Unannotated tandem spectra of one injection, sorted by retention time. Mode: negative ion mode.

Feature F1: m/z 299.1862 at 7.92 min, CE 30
peaks <- data.frame(mz = c(59.0138, 87.0087, 107.9391, 113.0607, 205.0845, 281.1752, 299.1882),
  ab = c(540, 728, 293, 268, 235, 299, 999))

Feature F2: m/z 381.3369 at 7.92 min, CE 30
peaks <- data.frame(mz = c(52.9235, 176.5007, 221.3584, 381.3416),
  ab = c(90, 111, 103, 999))

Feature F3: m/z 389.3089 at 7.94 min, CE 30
peaks <- data.frame(mz = c(59.0138, 72.3783, 76.6591, 87.9688, 113.4457, 204.2968, 216.7543, 241.3463),
  ab = c(999, 55, 50, 53, 54, 61, 50, 51))

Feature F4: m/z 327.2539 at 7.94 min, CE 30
peaks <- data.frame(mz = c(59.0140, 113.0616, 132.1401, 134.8509, 223.2588, 258.1436, 309.2442, 327.2565),
  ab = c(573, 222, 195, 213, 187, 177, 353, 999))

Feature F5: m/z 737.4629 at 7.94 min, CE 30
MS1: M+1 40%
peaks <- data.frame(mz = c(78.6089, 90.6700, 113.2362, 124.5970, 161.5438, 164.1617),
  ab = c(830, 724, 784, 999, 731, 652))

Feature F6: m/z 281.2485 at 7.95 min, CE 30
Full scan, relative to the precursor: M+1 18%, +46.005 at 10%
peaks <- data.frame(mz = c(237.1858, 281.2487),
  ab = c(5, 999))

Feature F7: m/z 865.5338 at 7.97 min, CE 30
peaks <- data.frame(mz = c(147.0572, 168.0441, 224.0701, 257.2265, 258.2316, 259.2346, 279.2326, 280.2363, 281.2394, 282.2432, 301.2185, 302.2207, 303.2255, 304.2312, 790.5329, 791.5283),
  ab = c(51, 84, 56, 80, 101, 68, 949, 999, 509, 119, 396, 616, 362, 184, 167, 336))

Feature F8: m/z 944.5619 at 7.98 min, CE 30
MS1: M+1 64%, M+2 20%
peaks <- data.frame(mz = c(141.0168, 233.9319, 279.2343, 301.2164, 685.2144, 746.4355, 928.2720),
  ab = c(999, 28, 60, 32, 29, 36, 33))

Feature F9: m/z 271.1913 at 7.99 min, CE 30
peaks <- data.frame(mz = c(59.0138, 87.0094, 183.1018, 213.1491, 227.1305, 271.1924),
  ab = c(459, 250, 407, 328, 383, 999))

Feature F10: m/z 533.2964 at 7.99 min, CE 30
peaks <- data.frame(mz = c(59.0137, 80.9617, 82.1856, 124.5612),
  ab = c(999, 783, 690, 685))

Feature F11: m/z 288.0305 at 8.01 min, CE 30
peaks <- data.frame(mz = c(59.0138, 185.9627, 203.9728, 227.9733, 228.9809),
  ab = c(999, 43, 134, 177, 28))

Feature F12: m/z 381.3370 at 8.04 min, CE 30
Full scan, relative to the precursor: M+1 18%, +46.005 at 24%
peaks <- data.frame(mz = c(58.3748, 58.5153, 76.1307, 77.4151, 129.8825, 178.2396, 381.3396),
  ab = c(112, 102, 90, 100, 89, 90, 999))

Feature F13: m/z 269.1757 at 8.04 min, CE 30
peaks <- data.frame(mz = c(68.8873, 269.1764),
  ab = c(379, 999))

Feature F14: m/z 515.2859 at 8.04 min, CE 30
peaks <- data.frame(mz = c(59.0139, 77.2048, 116.3288, 261.7629),
  ab = c(999, 353, 371, 313))

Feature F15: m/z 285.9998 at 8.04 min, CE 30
peaks <- data.frame(mz = c(59.0139, 62.0446, 63.0748, 92.8606, 120.0934, 148.9829, 227.2289),
  ab = c(999, 279, 280, 259, 334, 276, 306))

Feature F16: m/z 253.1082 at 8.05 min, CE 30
peaks <- data.frame(mz = c(64.0536, 151.0764, 177.7816, 209.1553),
  ab = c(114, 125, 126, 999))

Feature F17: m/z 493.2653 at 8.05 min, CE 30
peaks <- data.frame(mz = c(59.0138, 79.8787, 97.0657, 100.9577, 411.7701),
  ab = c(999, 452, 694, 494, 579))

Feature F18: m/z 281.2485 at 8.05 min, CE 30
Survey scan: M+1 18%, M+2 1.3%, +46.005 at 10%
peaks <- data.frame(mz = c(237.1857, 281.2486),
  ab = c(6, 999))

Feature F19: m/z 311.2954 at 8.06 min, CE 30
peaks <- data.frame(mz = c(223.2056, 311.2960),
  ab = c(48, 999))

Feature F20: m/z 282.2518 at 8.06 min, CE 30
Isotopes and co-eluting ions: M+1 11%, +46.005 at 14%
peaks <- data.frame(mz = c(83.0506, 282.2516),
  ab = c(105, 999))

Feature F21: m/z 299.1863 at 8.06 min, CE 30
peaks <- data.frame(mz = c(59.0138, 87.0086, 143.0721, 221.1213, 229.9539, 282.8339, 299.1888),
  ab = c(988, 731, 401, 365, 362, 327, 999))

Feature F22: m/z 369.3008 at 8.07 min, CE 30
peaks <- data.frame(mz = c(59.0138, 118.1510, 129.0995, 305.7763, 369.3051),
  ab = c(614, 224, 229, 252, 999))

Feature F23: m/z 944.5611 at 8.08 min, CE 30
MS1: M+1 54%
peaks <- data.frame(mz = c(141.0167, 176.0029, 439.6075, 820.2259),
  ab = c(999, 46, 58, 48))

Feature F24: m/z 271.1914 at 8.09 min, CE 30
peaks <- data.frame(mz = c(59.0139, 87.0091, 97.0660, 138.8397, 227.1291, 271.1930),
  ab = c(346, 398, 266, 211, 349, 999))

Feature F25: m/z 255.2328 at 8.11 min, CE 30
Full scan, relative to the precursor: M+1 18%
peaks <- data.frame(mz = c(255.0871, 255.1229, 255.1607, 255.1968, 255.2324, 255.2599),
  ab = c(9, 11, 14, 135, 999, 15))

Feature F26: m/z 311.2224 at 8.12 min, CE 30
peaks <- data.frame(mz = c(311.2209, 311.2957),
  ab = c(13, 999))

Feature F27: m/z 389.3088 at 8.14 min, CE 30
peaks <- data.frame(mz = c(58.0282, 59.0139, 87.0090, 329.1570),
  ab = c(72, 999, 82, 59))

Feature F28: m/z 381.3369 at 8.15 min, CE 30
peaks <- data.frame(mz = c(59.9308, 69.9206, 365.0408, 381.3419),
  ab = c(133, 128, 131, 999))

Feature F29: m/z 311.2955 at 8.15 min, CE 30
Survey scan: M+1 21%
peaks <- data.frame(mz = c(311.2003, 311.2207, 311.2956),
  ab = c(5, 10, 999))

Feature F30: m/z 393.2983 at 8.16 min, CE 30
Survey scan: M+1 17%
peaks <- data.frame(mz = c(57.0348, 59.0138, 112.0420, 311.2961, 393.2985),
  ab = c(57, 159, 67, 999, 235))

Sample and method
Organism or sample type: Caenorhabditis elegans
MS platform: Thermo Orbitrap ID-X Tribrid
Preparation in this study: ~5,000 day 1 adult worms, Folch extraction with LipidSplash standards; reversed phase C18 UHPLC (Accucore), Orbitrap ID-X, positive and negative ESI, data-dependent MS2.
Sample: material: whole worms (day 1 adults); genotype: osm-8(dr170) ptr-23(dr180) double mutant; time: day 1 adult; medium: NGM plates with OP50, 51 mM NaCl; method: negative mode lipidomics, C18
Study: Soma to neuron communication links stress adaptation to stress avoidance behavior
